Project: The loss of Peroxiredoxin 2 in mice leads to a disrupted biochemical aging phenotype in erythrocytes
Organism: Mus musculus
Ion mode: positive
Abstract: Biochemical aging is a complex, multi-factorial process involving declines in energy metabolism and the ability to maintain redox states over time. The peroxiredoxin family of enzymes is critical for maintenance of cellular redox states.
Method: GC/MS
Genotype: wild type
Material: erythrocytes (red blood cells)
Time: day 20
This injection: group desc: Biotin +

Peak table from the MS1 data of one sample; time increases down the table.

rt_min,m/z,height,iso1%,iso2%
10.97,149.1,1.6e5,-,-
10.97,281.2,1.0e5,-,-
10.99,71.2,8.7e4,-,-
10.99,72.2,2.0e5,-,-
10.99,190.0,1.7e5,-,-
10.99,129.2,1.5e5,-,-
10.99,131.1,1.0e5,-,-
10.99,201.3,9.9e4,-,-
10.99,305.2,8.4e4,-,-
10.99,219.3,8.2e4,-,-
10.99,155.1,6.8e4,-,-
11.00,218.2,2.2e5,-,-
11.00,133.0,2.1e5,-,-
11.00,146.3,1.8e5,-,-
11.00,117.1,1.6e5,16,29
11.00,216.5,1.6e5,-,-
11.00,103.1,1.5e5,-,-
11.00,190.4,1.3e5,-,-
11.00,188.7,9.3e4,-,-
11.00,145.1,9.0e4,-,-
11.00,291.1,7.6e4,-,-
11.00,145.6,6.3e4,-,-
11.04,95.9,6.6e4,-,-
11.04,74.9,9.6e4,-,-
11.05,267.0,6.2e4,-,-
11.05,204.2,2.1e5,-,-
11.05,146.6,1.3e5,-,-
11.05,205.2,6.8e4,-,-
11.05,221.2,6.3e4,-,-
11.06,208.1,1.4e5,-,-
11.06,148.2,6.5e4,-,-
11.09,299.1,8.4e4,-,-
11.09,221.3,6.2e4,-,-
11.09,76.8,6.1e4,-,-
11.09,75.1,1.5e5,-,-
11.09,149.1,7.1e4,-,-
11.09,205.7,6.6e4,-,-
11.11,135.2,7.0e4,-,-
11.12,74.9,1.1e5,-,-
11.12,299.1,7.1e4,-,-
11.12,69.1,6.5e4,-,-
11.14,133.0,6.9e4,-,-
11.14,191.2,6.8e4,-,-
11.15,68.9,7.8e4,-,-
11.16,206.4,8.0e4,-,-
11.16,96.1,6.6e4,-,-
11.16,72.3,8.9e4,-,-
11.16,95.7,6.4e4,-,-
11.17,130.9,6.3e4,-,-
11.18,77.1,8.9e4,-,-
11.18,146.1,6.0e4,-,-
11.20,209.2,9.5e4,-,-
11.20,146.6,1.5e5,-,-
11.20,206.4,8.5e4,-,-
11.21,86.1,6.7e4,-,-
11.23,208.1,1.6e5,-,-
11.24,281.2,1.3e5,-,-
11.25,299.2,6.5e4,-,-
11.26,206.0,7.5e4,-,-
11.26,132.9,8.7e4,-,-
11.26,320.3,9.3e4,-,-
11.27,148.1,7.6e4,-,-
11.27,221.1,7.5e4,-,-
11.30,96.3,7.8e4,-,-
11.31,206.4,1.1e5,-,-
11.31,86.3,7.6e4,-,-
11.36,209.1,1.1e5,-,-
11.36,205.9,7.8e4,-,-
11.36,83.1,7.5e4,-,-
11.36,149.1,6.2e4,-,-
11.36,55.1,2.6e5,-,-
11.36,131.1,2.1e5,-,-
11.36,116.1,1.9e5,-,-
11.36,73.9,1.2e5,-,-
11.36,146.2,1.1e5,-,-
11.36,312.4,1.0e5,-,-
11.36,56.2,8.7e4,-,-
11.36,115.1,6.9e4,-,-
11.36,285.2,6.7e4,-,-
11.36,59.0,6.7e4,-,-
11.36,135.2,6.4e4,-,-
11.36,70.1,6.2e4,-,-
11.36,69.1,2.2e5,-,-
11.36,72.2,1.9e5,-,-
11.36,133.0,1.8e5,-,-
11.36,57.1,1.4e5,-,-
11.36,130.0,1.2e5,-,-
11.36,269.1,8.9e4,-,-
11.36,81.1,8.0e4,-,-
11.36,71.1,7.7e4,-,-
11.37,75.9,8.7e4,-,-
11.38,313.5,1.0e5,-,-
11.38,190.9,7.3e4,-,-
11.40,280.7,7.6e4,-,-
11.41,148.7,6.5e4,-,-
11.41,204.3,9.2e4,-,-
11.41,76.8,7.2e4,-,-
11.43,146.8,1.8e5,-,-
11.43,72.8,1.8e5,-,-
11.44,96.2,6.6e4,-,-
